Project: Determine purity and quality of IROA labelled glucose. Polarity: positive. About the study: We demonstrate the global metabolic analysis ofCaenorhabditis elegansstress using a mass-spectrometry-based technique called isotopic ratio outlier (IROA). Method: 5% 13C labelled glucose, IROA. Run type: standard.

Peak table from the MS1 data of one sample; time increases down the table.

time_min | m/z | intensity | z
2.16 | 108.039 | 1.6e5 | -
2.16 | 113.986 | 1.3e5 | -
2.17 | 133.055 | 2.0e5 | -
2.17 | 165.557 | 1.7e5 | -
2.17 | 185.092 | 1.5e5 | -
2.17 | 88.048 | 1.5e5 | -
2.17 | 151.078 | 1.4e5 | -
2.18 | 131.107 | 1.4e5 | -
2.18 | 173.052 | 1.6e5 | -
2.19 | 151.064 | 2.6e5 | -
2.19 | 201.008 | 1.6e5 | -
2.19 | 221.074 | 1.3e5 | -
2.19 | 123.035 | 2.0e5 | -
2.19 | 136.039 | 1.7e5 | -
2.19 | 182.962 | 1.3e5 | -
2.20 | 519.139 | 1.7e5 | -
2.20 | 284.153 | 1.6e5 | -
2.20 | 190.993 | 1.6e5 | -
2.20 | 114.055 | 1.5e5 | -
2.20 | 126.990 | 1.5e5 | -
2.20 | 83.038 | 1.6e5 | -
2.20 | 223.109 | 1.4e5 | -
2.21 | 217.003 | 1.8e5 | -
2.21 | 264.144 | 1.6e5 | -
2.21 | 153.956 | 1.4e5 | -
2.22 | 100.040 | 3.7e5 | -
2.22 | 151.020 | 1.5e5 | -
2.22 | 226.129 | 1.4e5 | -
2.22 | 152.071 | 1.3e5 | -
2.23 | 151.064 | 2.7e5 | -
2.23 | 133.043 | 1.6e5 | -
2.23 | 105.034 | 1.3e5 | -
2.23 | 146.039 | 1.4e5 | -
2.23 | 177.014 | 1.4e5 | -
2.24 | 89.507 | 1.9e5 | -
2.24 | 94.066 | 1.5e5 | -
2.24 | 169.047 | 1.3e5 | -
2.24 | 102.128 | 1.3e5 | -
2.25 | 138.136 | 1.6e5 | -
2.25 | 87.027 | 1.4e5 | -
